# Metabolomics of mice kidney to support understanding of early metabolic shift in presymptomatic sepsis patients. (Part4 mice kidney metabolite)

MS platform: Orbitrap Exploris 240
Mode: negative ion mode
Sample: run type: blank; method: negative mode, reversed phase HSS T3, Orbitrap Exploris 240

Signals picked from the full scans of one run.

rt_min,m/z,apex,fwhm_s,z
9.26,421.078,1.8e5,4,-
9.28,115.921,5.2e5,14,-
9.33,485.279,3.6e5,4,1
9.40,293.179,1.1e6,4,1
9.41,529.305,2.4e5,5,1
9.42,325.184,4.2e6,7,1
9.42,393.172,3.6e5,6,1
9.42,133.907,1.3e5,45,-
9.42,461.159,1.2e5,5,1
9.44,101.934,7.7e5,13,-
9.44,201.859,1.5e5,5,-
9.47,573.332,1.9e5,4,1
9.64,145.931,2.7e6,49,-
9.77,350.858,1.2e5,3,-
9.78,119.908,5.3e5,55,-
9.91,337.206,3.5e5,5,1
9.92,145.931,6.8e6,53,-
9.92,144.923,2.9e6,113,-
9.92,101.934,1.2e6,59,1
9.92,352.853,1.1e6,3,-
9.92,101.941,9.9e5,128,-
9.92,115.921,8.7e5,7,-
9.92,85.947,8.3e5,96,-
9.92,132.923,5.3e5,3,-
9.92,116.929,5.2e5,172,-
9.92,338.874,3.1e5,3,-
9.92,219.952,2.6e5,6,-
9.92,158.939,2.2e5,3,-
9.92,201.859,1.9e5,4,-
9.92,222.951,1.7e5,38,-
9.92,350.858,1.7e5,3,-
9.92,223.902,1.4e5,40,-
9.92,498.785,1.4e5,4,-
9.92,114.949,1.3e5,3,-
9.92,175.962,1.3e5,3,-
9.92,561.865,1.2e5,3,-
9.99,606.039,3.8e5,4,1
9.99,596.010,2.1e5,4,1
10.00,339.200,1.6e6,7,1
10.01,407.187,1.2e5,7,1
10.04,299.096,1.5e5,4,-
10.05,68.996,1.3e6,27,-
10.05,328.098,8.4e5,4,1
10.05,341.076,4.1e5,4,1
10.05,318.070,1.4e5,4,-
10.22,381.232,2.2e5,5,1
10.34,338.874,2.4e5,3,-
10.34,219.951,1.7e5,19,-
10.58,223.902,1.1e5,26,-
10.78,101.934,6.7e5,14,-
10.78,85.947,5.8e5,24,-
10.92,119.908,5.6e5,46,-
10.93,145.931,4.0e6,26,-
10.93,338.874,2.3e5,3,-
10.93,219.951,1.5e5,43,-
11.10,115.921,3.8e5,5,-
11.11,101.934,6.7e5,20,-
11.12,223.901,1.3e5,35,-
11.18,68.996,1.2e6,83,-
11.25,101.934,6.1e5,5,-
11.33,101.934,5.0e5,7,-
11.45,115.921,3.6e5,21,-
11.56,101.934,7.2e5,32,-
11.57,145.931,4.1e6,82,-
11.57,85.947,6.9e5,177,-
11.57,101.941,6.3e5,165,-
11.57,529.803,4.0e5,3,1
11.57,515.823,1.5e5,3,-
11.58,135.902,2.8e6,313,-
11.60,119.908,4.9e5,14,-
11.66,133.907,1.7e5,153,-
12.04,356.130,1.2e5,5,-
12.11,101.934,7.7e5,20,-
12.11,119.908,5.6e5,28,-
12.44,101.934,7.5e5,20,-
12.44,119.908,5.1e5,20,-
12.44,115.921,4.8e5,85,-
12.46,515.823,1.8e5,4,-
12.46,660.709,1.3e5,4,-
12.49,133.907,1.6e5,120,-
12.61,101.934,7.2e5,7,-
12.61,119.908,5.5e5,31,-
12.76,101.934,5.5e5,5,-
12.87,223.901,1.1e5,24,-
12.92,102.949,3.0e5,178,-
12.93,101.934,7.0e5,37,-
13.01,454.135,1.3e5,7,1
13.03,464.164,1.1e5,7,-
13.10,115.921,4.7e5,38,-
13.15,219.951,1.4e5,141,-
13.37,145.931,3.1e6,145,-
13.55,223.902,1.3e5,30,-
13.61,101.934,6.9e5,16,-
13.61,119.908,4.9e5,31,-
13.75,102.949,2.8e5,82,-
13.76,101.934,7.7e5,6,-
13.77,115.921,5.1e5,26,-
13.94,119.908,5.5e5,33,-
14.05,219.952,1.5e5,72,-
14.08,223.902,1.2e5,70,-
14.28,115.921,5.3e5,25,-
14.28,116.929,4.6e5,161,-
14.32,133.907,1.4e5,8,-
14.44,412.192,1.5e6,12,1
14.44,425.170,6.0e5,15,-
14.44,101.941,5.1e5,46,-
14.44,383.189,3.8e5,11,1
14.44,402.163,2.8e5,12,1
14.46,68.996,1.3e6,142,-
14.46,474.192,3.0e5,13,1
14.46,460.213,1.9e5,12,-
14.47,426.172,2.0e5,14,-
14.47,464.164,1.6e5,13,-
14.57,68.996,1.2e6,17,-
14.77,119.908,5.0e5,4,-
14.91,119.908,4.9e5,7,-
